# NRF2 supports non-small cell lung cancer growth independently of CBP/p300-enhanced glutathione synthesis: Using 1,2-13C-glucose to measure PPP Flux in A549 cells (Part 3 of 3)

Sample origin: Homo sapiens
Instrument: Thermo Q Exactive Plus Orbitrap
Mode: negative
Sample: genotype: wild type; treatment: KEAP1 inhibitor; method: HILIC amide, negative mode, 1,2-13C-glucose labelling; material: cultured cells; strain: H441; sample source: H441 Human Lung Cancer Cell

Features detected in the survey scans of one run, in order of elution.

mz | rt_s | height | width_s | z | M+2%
591.924 | 238 | 2.7e5 | 3 | - | -
198.017 | 239 | 4.7e6 | 3 | 1 | 7
91.030 | 239 | 3.8e6 | 1 | - | -
407.987 | 239 | 2.1e6 | 3 | 1 | 22
491.949 | 239 | 8.2e5 | 3 | 1 | 25
603.942 | 239 | 7.0e5 | 4 | - | -
295.994 | 239 | 5.4e5 | 3 | - | -
506.852 | 239 | 5.2e5 | 8 | - | -
589.926 | 239 | 4.9e5 | 3 | - | -
379.956 | 239 | 3.6e5 | 3 | - | -
393.971 | 239 | 1.2e6 | 3 | 1 | -
310.010 | 239 | 1.0e6 | 3 | 1 | 21
145.976 | 239 | 3.1e5 | 9 | - | -
267.075 | 239 | 3.1e5 | 3 | - | -
650.874 | 239 | 3.0e5 | 3 | - | -
410.873 | 239 | 3.0e5 | 5 | - | -
61.017 | 239 | 3.5e6 | 4 | - | -
353.948 | 239 | 3.3e6 | 8 | - | -
632.861 | 239 | 2.9e6 | 7 | - | -
744.854 | 239 | 1.1e6 | 7 | - | -
142.968 | 239 | 9.3e5 | 4 | - | -
453.924 | 239 | 9.0e5 | 8 | - | -
196.058 | 239 | 6.3e5 | 3 | - | -
552.896 | 239 | 4.7e5 | 7 | - | -
129.962 | 239 | 4.5e5 | 9 | - | -
97.976 | 239 | 3.9e5 | 3 | - | -
701.918 | 239 | 2.9e5 | 4 | - | -
352.922 | 239 | 2.9e5 | 8 | - | -
635.862 | 239 | 2.6e5 | 7 | - | -
255.971 | 239 | 1.1e6 | 8 | 1 | 19
339.061 | 239 | 6.2e5 | 3 | - | -
647.880 | 239 | 6.0e5 | 7 | - | -
507.962 | 239 | 4.9e5 | 3 | - | -
506.967 | 239 | 3.4e5 | 4 | - | -
437.038 | 239 | 2.8e5 | 3 | - | -
605.939 | 239 | 2.7e5 | 4 | - | -
256.966 | 240 | 2.3e6 | 8 | - | -
241.084 | 240 | 5.6e5 | 2 | - | -
113.023 | 240 | 4.3e5 | 3 | - | -
86.032 | 240 | 3.3e5 | 6 | - | -
